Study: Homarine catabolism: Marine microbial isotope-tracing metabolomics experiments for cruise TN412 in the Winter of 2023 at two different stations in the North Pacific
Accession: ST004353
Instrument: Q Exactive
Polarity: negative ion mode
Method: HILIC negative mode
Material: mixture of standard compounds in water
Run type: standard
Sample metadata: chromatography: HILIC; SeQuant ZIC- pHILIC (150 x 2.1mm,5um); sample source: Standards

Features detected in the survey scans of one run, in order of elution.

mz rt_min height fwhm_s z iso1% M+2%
156.000 18.05 6.3e4 17 - - -
172.062 18.05 5.6e4 21 - - -
258.944 18.05 5.5e4 33 - - -
71.013 18.05 4.8e4 33 - - -
140.046 18.05 4.6e4 15 - - -
230.967 18.05 4.1e4 39 - - -
201.078 18.05 3.7e4 7 - - -
261.913 18.05 3.1e4 10 - - -
122.035 18.06 2.0e5 9 - - -
121.051 18.06 1.8e5 15 - - -
134.035 18.06 1.7e5 11 - - -
163.062 18.06 1.7e5 9 - - -
110.035 18.06 1.5e5 10 - - -
82.040 18.06 1.5e5 13 - - -
95.024 18.06 1.4e5 15 - - -
107.024 18.06 1.3e5 13 - - -
81.045 18.06 1.3e5 11 - - -
123.055 18.06 1.2e5 13 - - -
65.997 18.06 1.2e5 17 - - -
124.051 18.06 1.1e5 5 - - -
108.019 18.06 1.1e5 4 - - -
159.067 18.06 1.1e5 13 - - -
86.024 18.06 1.0e5 21 - - -
175.062 18.06 9.6e4 13 - - -
147.067 18.06 9.4e4 13 - - -
97.040 18.06 8.0e4 28 - - -
138.066 18.06 6.7e4 7 - - -
144.056 18.06 5.6e4 20 - - -
99.019 18.06 4.9e4 14 - - -
173.083 18.06 4.8e4 20 - - -
96.008 18.06 4.1e4 14 - - -
140.965 18.08 1.2e5 133 - - -
93.008 18.08 8.8e4 10 - - -
121.040 18.08 8.6e4 18 - - -
133.040 18.08 5.7e4 18 - - -
146.035 18.08 5.0e4 9 - - -
233.935 18.08 3.6e4 6 - - -
130.040 18.09 1.6e5 13 - - -
89.013 18.09 5.5e4 18 - - -
288.909 18.09 4.3e4 20 - - -
